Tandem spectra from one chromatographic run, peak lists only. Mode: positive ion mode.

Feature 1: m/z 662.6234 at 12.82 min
(549.264, 100),(336.158, 93),(449.237, 35),(550.264, 19),(337.116, 17),(551.265, 17),(218.109, 14),(354.180, 11),(462.256, 11),(548.353, 9),(576.210, 7),(434.227, 7),(450.243, 7),(607.237, 5),(463.307, 5),(577.286, 5),(552.262, 4),(495.228, 4),(644.282, 4),(469.320, 4),(435.266, 4),(348.126, 4),(236.076, 4),(530.262, 3),(562.195, 3),(601.331, 2),(643.175, 2),(219.125, 2),(563.213, 2),(467.224, 2),(338.232, 2)

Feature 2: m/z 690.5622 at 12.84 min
(350.176, 100),(563.286, 92),(577.290, 62),(336.176, 60),(688.316, 38),(463.244, 22),(351.211, 22),(232.114, 20),(564.271, 17),(578.305, 17),(477.276, 14),(337.141, 12),(671.460, 11),(368.119, 10),(250.108, 10),(417.289, 9),(672.454, 6),(541.371, 6),(682.324, 5),(354.146, 5),(464.252, 5),(644.248, 5),(687.307, 5),(218.087, 5),(435.297, 5),(481.219, 5),(565.212, 4),(364.191, 4),(399.251, 4),(210.143, 4),(673.505, 4),(579.294, 4),(645.337, 3),(352.240, 3),(393.384, 3),(334.140, 3)

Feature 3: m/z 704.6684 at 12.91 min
(577.261, 100),(350.146, 93),(477.275, 34),(578.264, 23),(364.148, 20),(351.167, 19),(591.307, 18),(232.093, 11),(368.160, 10),(592.276, 6),(478.286, 5),(579.328, 4),(365.213, 4),(210.165, 3),(250.158, 3),(352.247, 3),(495.298, 2),(555.261, 2),(336.153, 2)

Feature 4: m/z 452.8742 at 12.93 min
(312.361, 100),(313.373, 27),(172.174, 8),(311.330, 5),(184.207, 5),(433.214, 2),(391.224, 2),(185.140, 2),(436.462, 2)

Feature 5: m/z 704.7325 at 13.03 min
(577.267, 100),(350.148, 84),(477.239, 27),(578.274, 21),(351.191, 20),(232.095, 14),(368.180, 12),(478.257, 6),(250.070, 4),(352.154, 3),(369.152, 3),(233.106, 3),(210.108, 3),(349.727, 3),(364.248, 3),(579.249, 2),(268.073, 2)

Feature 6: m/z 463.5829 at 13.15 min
(355.208, 100),(356.178, 21),(399.266, 16),(417.285, 11),(445.210, 10),(447.211, 5),(418.259, 5),(446.192, 5),(444.246, 4),(404.312, 4),(357.169, 3),(446.365, 3),(186.144, 3),(339.192, 3),(419.117, 2),(406.366, 2)

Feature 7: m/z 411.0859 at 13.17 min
(393.274, 100),(394.274, 35),(191.040, 22),(173.044, 12),(267.125, 8),(215.083, 7),(391.261, 7),(125.126, 6),(213.069, 5),(309.215, 5),(201.073, 5),(268.190, 4),(231.166, 4),(249.220, 4),(239.230, 4),(321.231, 3),(269.105, 3),(228.045, 3),(189.103, 3),(265.116, 3),(171.062, 2),(323.145, 2),(223.126, 2),(293.194, 2),(174.121, 2),(270.126, 2),(225.085, 2),(174.967, 2)

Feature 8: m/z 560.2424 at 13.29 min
(439.329, 100),(542.322, 38),(440.343, 20),(479.382, 19),(543.353, 16),(314.333, 9),(296.310, 8),(480.293, 6),(541.297, 5),(347.245, 4),(544.279, 4),(239.077, 4),(413.312, 4),(449.327, 4),(455.266, 4),(524.173, 3),(246.981, 3),(540.457, 3),(441.369, 3),(297.335, 3),(395.320, 3),(265.112, 3),(471.356, 2),(551.360, 2),(339.164, 2)

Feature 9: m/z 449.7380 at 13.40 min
(433.255, 100),(394.153, 91),(184.882, 87),(332.678, 82),(404.272, 73),(431.287, 72),(334.131, 70),(376.366, 64),(415.167, 62),(243.206, 58),(312.380, 57),(321.071, 45),(259.115, 44),(380.397, 41),(413.991, 38),(344.223, 37),(435.154, 33),(419.365, 33),(386.085, 31),(246.987, 31),(341.992, 30),(184.997, 30),(326.137, 29),(209.053, 29),(387.430, 29),(218.115, 27),(382.366, 27),(430.991, 26),(184.084, 25),(189.209, 25),(403.156, 25),(409.110, 25),(227.205, 24),(334.959, 22),(401.210, 22),(377.365, 21)

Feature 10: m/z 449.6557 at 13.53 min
(431.254, 100),(403.249, 81),(391.254, 75),(409.021, 66),(326.070, 51),(327.190, 47),(433.153, 45),(417.709, 45),(413.276, 41),(429.088, 38),(377.242, 38),(284.181, 35),(283.158, 34),(432.330, 34),(430.294, 31),(285.285, 31),(324.991, 30),(285.047, 29),(392.173, 27),(418.397, 27),(265.226, 25),(385.315, 25),(435.303, 24),(408.181, 22),(404.366, 22),(343.084, 22),(135.142, 21),(331.178, 21),(379.285, 20),(249.258, 20),(127.038, 20),(267.022, 20),(197.088, 19),(369.244, 19),(252.115, 19),(419.364, 19)

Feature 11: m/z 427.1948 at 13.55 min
(409.272, 100),(407.299, 43),(410.265, 32),(391.280, 27),(408.344, 26),(285.113, 21),(283.161, 13),(267.144, 12),(381.265, 9),(255.157, 9),(379.278, 8),(339.217, 7),(309.163, 7),(383.241, 6),(231.201, 6),(217.113, 6),(286.142, 6),(325.154, 6),(392.302, 6),(329.177, 5),(253.123, 5),(303.146, 5),(382.401, 5),(191.048, 5),(281.087, 5),(302.131, 5),(308.205, 5),(299.252, 5),(301.188, 4),(380.332, 4),(373.251, 4),(351.162, 4),(239.120, 4),(380.155, 4),(243.208, 4),(363.182, 4)

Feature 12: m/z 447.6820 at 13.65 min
(400.367, 100),(431.284, 83),(272.272, 72),(145.186, 56),(411.209, 43),(290.805, 40),(399.898, 40),(385.365, 35),(361.209, 34),(259.147, 32),(161.084, 30),(260.991, 30),(429.459, 25),(412.240, 24),(430.084, 23),(404.427, 18),(301.991, 17),(177.084, 17),(406.241, 16),(430.992, 15),(261.928, 13),(335.917, 12),(323.084, 12),(380.115, 11),(389.302, 10),(278.051, 10),(315.178, 10),(392.364, 10),(377.271, 9),(172.926, 8),(167.989, 8),(428.368, 6),(379.424, 6),(324.049, 6),(428.173, 5)

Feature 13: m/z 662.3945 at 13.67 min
(336.153, 100),(549.260, 97),(449.215, 36),(550.230, 20),(337.189, 18),(551.243, 11),(354.139, 11),(380.254, 10),(218.085, 9),(381.178, 7),(643.193, 6),(495.120, 6),(642.584, 6),(489.418, 5),(467.291, 5),(375.230, 5),(338.033, 4),(645.429, 4),(607.373, 4),(543.324, 4),(450.211, 4),(644.269, 4),(219.051, 3),(617.254, 3),(589.286, 3),(608.366, 3),(629.376, 3),(616.282, 3),(618.364, 3),(603.232, 2),(468.365, 2),(405.269, 2),(380.443, 2),(646.364, 2),(406.264, 2),(566.492, 2)

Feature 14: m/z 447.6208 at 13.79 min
(428.289, 100),(431.245, 51),(429.225, 38),(400.947, 31),(404.962, 30),(377.429, 29),(403.088, 29),(401.253, 25),(159.051, 22),(166.116, 21),(277.209, 21),(430.160, 20),(387.241, 20),(318.153, 19),(158.084, 19),(438.370, 18),(438.123, 18),(425.897, 18),(278.897, 17),(210.069, 17),(392.454, 16),(316.209, 16),(411.411, 16),(335.098, 15),(410.262, 14),(290.053, 14),(291.084, 14),(337.254, 13),(429.466, 13),(414.366, 13),(206.959, 13),(385.116, 12),(437.709, 12),(307.023, 12),(321.115, 11),(312.214, 11)

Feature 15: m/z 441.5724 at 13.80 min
(423.302, 100),(422.399, 27),(424.362, 22),(421.284, 15),(405.315, 10),(287.200, 8),(301.201, 7),(235.141, 6),(303.228, 6),(173.106, 5),(215.121, 5),(147.071, 5),(145.071, 5),(133.115, 4),(161.046, 4),(185.087, 4),(247.198, 3),(406.364, 3),(189.170, 3),(259.205, 3),(299.160, 3),(149.100, 3),(338.340, 3),(271.104, 3),(205.147, 3),(285.227, 3),(403.391, 3),(229.160, 3),(383.248, 3),(409.167, 3),(245.061, 2),(438.530, 2),(395.293, 2),(135.167, 2),(203.104, 2),(367.305, 2)

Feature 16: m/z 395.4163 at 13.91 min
(311.203, 100),(377.298, 98),(269.159, 44),(293.206, 31),(251.199, 30),(378.273, 22),(376.383, 21),(312.248, 19),(325.268, 16),(307.140, 15),(271.178, 15),(335.242, 9),(253.172, 8),(241.118, 8),(294.133, 7),(252.147, 7),(297.183, 7),(270.191, 7),(283.263, 6),(237.140, 6),(185.136, 6),(268.061, 6),(337.177, 6),(255.136, 5),(265.157, 5),(279.184, 5),(215.183, 4),(298.233, 4),(211.144, 4),(308.114, 4),(199.023, 4),(254.203, 4),(217.241, 4),(197.140, 4),(209.154, 4),(177.056, 4)

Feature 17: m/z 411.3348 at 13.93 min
(153.030, 100),(287.123, 89),(301.145, 66),(275.171, 55),(259.114, 44),(285.138, 44),(261.138, 39),(141.040, 39),(233.045, 37),(219.107, 37),(303.123, 36),(313.205, 32),(289.154, 29),(231.114, 24),(355.252, 23),(271.252, 23),(273.129, 23),(263.118, 21),(245.140, 20),(189.095, 19),(167.059, 18),(163.161, 18),(341.165, 18),(393.292, 17),(249.131, 17),(286.147, 16),(329.160, 16),(315.226, 15),(317.224, 14),(391.342, 14),(277.163, 14),(235.062, 13),(288.119, 12),(331.192, 12),(369.206, 12),(181.015, 12)

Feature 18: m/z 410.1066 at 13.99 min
(285.151, 100),(339.199, 31),(283.162, 16),(286.177, 15),(189.034, 13),(321.196, 13),(284.160, 10),(269.146, 7),(217.071, 7),(391.300, 7),(311.137, 7),(340.265, 7),(229.092, 7),(133.086, 7),(267.102, 6),(153.022, 5),(325.078, 5),(287.121, 5),(275.193, 5),(257.103, 4),(203.068, 4),(307.203, 4),(281.102, 4),(265.159, 4),(393.250, 4),(231.121, 4),(173.061, 3),(213.052, 3),(353.273, 3),(255.122, 3),(297.161, 3),(193.084, 3),(289.194, 3),(293.196, 3),(249.064, 3),(303.238, 3)

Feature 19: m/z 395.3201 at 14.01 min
(377.302, 100),(311.238, 93),(293.214, 44),(268.127, 34),(269.204, 32),(378.282, 30),(251.133, 28),(375.297, 26),(267.185, 19),(307.137, 19),(325.276, 15),(270.192, 15),(227.109, 14),(376.268, 12),(283.173, 11),(253.184, 11),(312.201, 11),(241.137, 9),(225.124, 9),(271.177, 8),(159.166, 8),(336.321, 8),(173.072, 8),(265.154, 7),(297.127, 7),(294.201, 7),(223.019, 6),(350.304, 6),(335.274, 6),(374.961, 6),(215.056, 6),(296.196, 6),(213.174, 6),(185.158, 6),(209.107, 6),(197.145, 5)

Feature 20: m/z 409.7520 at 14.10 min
(285.152, 100),(339.176, 33),(391.270, 23),(283.112, 18),(286.147, 16),(189.078, 12),(392.340, 12),(321.236, 9),(284.128, 9),(287.070, 9),(325.155, 8),(269.164, 8),(133.082, 8),(217.146, 8),(311.125, 8),(393.313, 7),(265.206, 6),(382.276, 6),(175.095, 5),(255.164, 5),(227.020, 5),(381.260, 5),(153.052, 5),(267.165, 5),(231.137, 5),(281.141, 5),(215.086, 5),(241.042, 5),(191.015, 5),(352.308, 5),(229.070, 4),(163.078, 4),(233.059, 4),(159.165, 4),(322.169, 4),(173.068, 4)

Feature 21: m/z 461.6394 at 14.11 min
(445.178, 100),(377.228, 57),(386.834, 45),(219.122, 41),(391.341, 38),(459.123, 34),(434.522, 34),(441.994, 25),(349.014, 24),(449.397, 21),(306.053, 17),(305.057, 16),(153.875, 14),(334.115, 14),(415.210, 14),(303.146, 14),(446.430, 14),(440.358, 13),(435.310, 13),(164.178, 11),(390.426, 11),(297.303, 11),(404.148, 11),(301.053, 11),(341.210, 10),(417.366, 9),(389.178, 9),(192.957, 9),(443.212, 9),(362.210, 8),(277.115, 7),(214.928, 7),(387.312, 7),(416.272, 7),(259.083, 7),(407.147, 7)

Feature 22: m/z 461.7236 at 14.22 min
(445.155, 100),(305.084, 77),(255.128, 53),(311.240, 42),(355.148, 35),(319.084, 33),(443.322, 31),(276.959, 30),(442.343, 29),(444.367, 29),(445.326, 26),(358.258, 26),(306.067, 25),(401.312, 24),(399.479, 22),(228.950, 21),(204.116, 20),(248.109, 20),(166.960, 20),(324.365, 19),(377.303, 18),(418.137, 18),(299.147, 17),(442.991, 17),(359.910, 16),(439.773, 16),(313.053, 16),(421.236, 16),(351.126, 16),(257.035, 15),(373.145, 15),(435.192, 15),(372.178, 15),(415.178, 15),(236.022, 15),(243.054, 15)

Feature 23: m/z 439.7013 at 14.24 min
(421.302, 100),(410.356, 55),(423.303, 53),(420.388, 34),(239.012, 28),(422.390, 28),(255.060, 17),(339.043, 16),(411.427, 14),(380.309, 14),(405.081, 13),(395.302, 12),(315.136, 12),(392.296, 11),(301.181, 11),(243.250, 10),(295.056, 10),(351.271, 10),(397.247, 10),(369.189, 10),(383.138, 9),(373.835, 9),(394.235, 9),(325.263, 9),(396.175, 9),(270.053, 9),(249.241, 9),(297.336, 8),(367.178, 8),(165.087, 8),(314.304, 8),(187.159, 8),(423.052, 8),(409.233, 8),(340.391, 7),(378.209, 7)

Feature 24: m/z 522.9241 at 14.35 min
(298.334, 100),(270.271, 73),(299.340, 21),(271.309, 10),(272.253, 2)

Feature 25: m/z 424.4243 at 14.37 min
(406.358, 100),(407.394, 24),(350.318, 11),(296.290, 10),(396.367, 8),(378.393, 7),(360.364, 4),(351.370, 4),(388.327, 3),(297.253, 3),(408.342, 3),(352.340, 2),(154.135, 2),(337.184, 2),(128.068, 2)

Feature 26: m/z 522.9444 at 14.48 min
(298.334, 100),(296.318, 80),(270.324, 67),(477.271, 18),(297.345, 18),(503.379, 17),(507.275, 14),(407.318, 12),(478.344, 12),(268.200, 11),(310.310, 10),(505.297, 10),(470.397, 9),(271.245, 8),(409.229, 8),(265.086, 8),(463.303, 7),(475.124, 6),(255.065, 6),(391.263, 6),(327.396, 6),(381.116, 6),(504.354, 6),(407.993, 6),(365.051, 5),(442.397, 5),(254.107, 5),(383.192, 5),(505.025, 5),(465.311, 5),(226.036, 5),(500.169, 5),(439.178, 4),(283.183, 4),(363.210, 4),(481.209, 4)

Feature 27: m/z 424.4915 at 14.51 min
(406.351, 100),(407.322, 47),(350.317, 24),(405.415, 16),(378.320, 10),(388.356, 8),(391.106, 5),(311.109, 5),(296.294, 5),(297.177, 5),(402.424, 4),(377.940, 4),(313.310, 4),(195.143, 4),(338.275, 4),(379.027, 4),(389.377, 4),(396.273, 3),(364.346, 3),(335.099, 3),(312.138, 3),(365.267, 3),(401.066, 3),(184.128, 3),(396.424, 3),(408.293, 3),(355.118, 3),(323.063, 3),(377.461, 3),(351.208, 3),(382.064, 3),(311.282, 3),(414.147, 3),(367.302, 3),(239.120, 3),(376.987, 3)

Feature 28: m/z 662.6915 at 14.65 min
(549.215, 100),(336.126, 98),(449.224, 30),(550.182, 21),(337.153, 17),(218.062, 14),(354.167, 12),(551.267, 8),(450.256, 5),(338.130, 4),(495.296, 3),(467.197, 3),(236.081, 2),(643.313, 2),(489.293, 2),(355.162, 2)

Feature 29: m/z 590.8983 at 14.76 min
(312.260, 100),(338.356, 45),(572.624, 36),(294.269, 28),(313.269, 23),(573.621, 17),(296.315, 16),(295.274, 10),(562.576, 9),(339.338, 8),(297.223, 5),(574.585, 4),(548.608, 4),(310.234, 4),(266.183, 3),(519.272, 3),(320.391, 3),(563.584, 2),(574.043, 2),(335.682, 2),(322.256, 2)

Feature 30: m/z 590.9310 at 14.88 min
(312.298, 100),(338.344, 55),(572.583, 53),(294.281, 39),(589.334, 28),(574.364, 20),(313.231, 17),(571.415, 12),(352.324, 11),(573.348, 10),(336.202, 10),(393.167, 9),(347.226, 8),(547.291, 8),(519.307, 6),(477.420, 6),(219.240, 6),(573.597, 6),(555.420, 6),(374.334, 5),(546.632, 5),(225.116, 5),(320.266, 5),(419.190, 5),(545.049, 5),(507.123, 5),(501.298, 5),(279.265, 5),(375.741, 5),(577.837, 4),(479.994, 4),(310.253, 4),(562.487, 4),(463.264, 4),(561.397, 4),(334.935, 4)

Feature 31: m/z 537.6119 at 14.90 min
(255.100, 100),(491.360, 12),(197.100, 12),(256.128, 9),(213.062, 7),(492.344, 7),(297.202, 4),(518.326, 4),(519.614, 4),(490.983, 3),(283.132, 3),(521.252, 3),(519.177, 3),(394.283, 3),(253.213, 3),(529.526, 3),(479.326, 3),(350.190, 3),(261.101, 3),(239.149, 2),(327.083, 2),(424.290, 2)

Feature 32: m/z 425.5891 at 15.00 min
(407.277, 100),(408.359, 84),(396.357, 75),(406.371, 61),(409.280, 52),(380.267, 25),(297.277, 23),(324.242, 23),(227.150, 18),(315.084, 18),(300.224, 17),(363.263, 17),(367.374, 17),(381.389, 16),(365.274, 16),(225.141, 16),(283.142, 15),(377.272, 15),(173.025, 15),(383.315, 14),(397.333, 13),(195.148, 13),(352.204, 13),(156.061, 12),(285.217, 12),(368.238, 11),(391.175, 11),(361.304, 10),(271.212, 10),(199.147, 10),(356.209, 9),(189.019, 9),(355.116, 9),(249.233, 9),(243.035, 8),(183.178, 8)

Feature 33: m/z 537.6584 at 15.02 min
(255.135, 100),(497.198, 17),(441.115, 11),(256.146, 10),(492.274, 10),(401.383, 9),(197.036, 9),(491.398, 8),(520.335, 8),(297.328, 7),(481.229, 7),(296.281, 6),(194.982, 5),(298.246, 5),(213.090, 5),(466.233, 5),(373.147, 4),(425.166, 4),(252.926, 4),(490.197, 4),(198.958, 4),(251.035, 4),(477.465, 4),(435.221, 3),(331.044, 3),(339.304, 3),(337.178, 3),(451.283, 3),(369.198, 3),(258.116, 3),(490.393, 3),(519.226, 3),(281.180, 3),(478.275, 3),(426.281, 3),(519.569, 3)

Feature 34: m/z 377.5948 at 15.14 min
(293.188, 100),(253.146, 59),(159.090, 53),(251.088, 48),(171.098, 48),(157.077, 46),(307.201, 23),(197.091, 22),(294.206, 22),(211.130, 19),(183.096, 18),(199.035, 15),(142.047, 15),(297.236, 14),(213.150, 13),(209.148, 13),(283.178, 10),(269.211, 10),(172.032, 10),(265.184, 9),(185.165, 9),(195.150, 8),(223.129, 8),(144.081, 8),(160.107, 7),(281.159, 7),(251.977, 7),(169.093, 7),(335.139, 7),(279.090, 6),(225.166, 6),(239.135, 6),(158.055, 6),(252.147, 6),(308.168, 5),(141.036, 5)

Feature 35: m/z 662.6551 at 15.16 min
(336.163, 100),(549.242, 97),(449.264, 37),(550.279, 23),(337.139, 22),(218.099, 13),(354.162, 11),(489.316, 11),(551.264, 6),(467.263, 5),(450.179, 5),(495.249, 4),(405.260, 4),(338.106, 4),(236.055, 4),(490.307, 3),(607.324, 3),(552.222, 3),(543.417, 3)

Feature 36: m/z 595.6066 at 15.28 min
(313.173, 100),(255.113, 26),(271.122, 18),(314.167, 11),(577.282, 8),(213.063, 5),(256.068, 3),(576.546, 3),(315.252, 3),(578.147, 3),(273.152, 2),(495.239, 2)

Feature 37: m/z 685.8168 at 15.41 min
(640.353, 100),(641.306, 48),(196.113, 24),(515.267, 23),(538.241, 16),(429.272, 12),(474.240, 7),(303.084, 6),(623.551, 5),(668.271, 4),(616.522, 4),(612.239, 4),(469.333, 3)

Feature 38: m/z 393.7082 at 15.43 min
(268.167, 100),(269.147, 33),(267.150, 20),(335.289, 12),(211.112, 9),(375.261, 7),(199.105, 7),(270.115, 6),(251.141, 6),(336.216, 5),(309.164, 5),(283.253, 4),(291.196, 4),(323.235, 4),(241.191, 3),(265.224, 3),(249.165, 3),(253.097, 3),(227.116, 3),(252.164, 3),(200.163, 2),(225.121, 2),(169.137, 2),(209.112, 2),(223.168, 2),(376.359, 2)

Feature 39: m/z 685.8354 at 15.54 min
(640.308, 100),(641.343, 24),(196.067, 21),(214.132, 10),(680.898, 9),(611.397, 7),(612.964, 6),(495.266, 6),(427.285, 6),(599.165, 5),(665.054, 5),(615.462, 5),(527.322, 5),(683.240, 5),(667.170, 4),(625.459, 4),(624.055, 4),(617.700, 4),(617.338, 4),(513.428, 4),(647.282, 4),(616.178, 4),(389.178, 4),(683.394, 3),(667.588, 3),(328.992, 3),(510.991, 3),(600.101, 3),(629.366, 2),(444.772, 2),(515.366, 2),(662.960, 2),(638.431, 2),(428.396, 2),(297.054, 2),(658.397, 2)

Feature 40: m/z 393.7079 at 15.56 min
(268.148, 100),(269.137, 36),(267.118, 23),(335.240, 16),(199.105, 14),(251.126, 13),(211.135, 9),(265.115, 6),(270.175, 6),(323.236, 6),(291.139, 5),(227.115, 5),(249.149, 4),(309.251, 4),(283.216, 4),(239.084, 4),(377.283, 4),(253.152, 4),(375.298, 4),(173.165, 3),(213.078, 3),(336.217, 3),(223.112, 3),(322.197, 3),(171.106, 2),(226.176, 2),(224.187, 2),(241.238, 2),(180.915, 2),(215.015, 2),(143.041, 2),(322.978, 2),(134.081, 2)

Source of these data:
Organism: Fungi
Mass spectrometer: amaZon X
Preparation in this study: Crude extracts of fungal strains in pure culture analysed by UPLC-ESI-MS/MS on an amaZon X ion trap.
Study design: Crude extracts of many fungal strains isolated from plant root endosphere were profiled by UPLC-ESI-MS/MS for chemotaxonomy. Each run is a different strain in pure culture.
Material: crude extract of pure fungal culture
Setting: root endosphere isolate
Method: UPLC-ESI-MS/MS, amaZon X
Dataset: Metabolomics-based chemotaxonomy of root endophytic fungi - UPLC-ESI-MS/MS dataset
MassIVE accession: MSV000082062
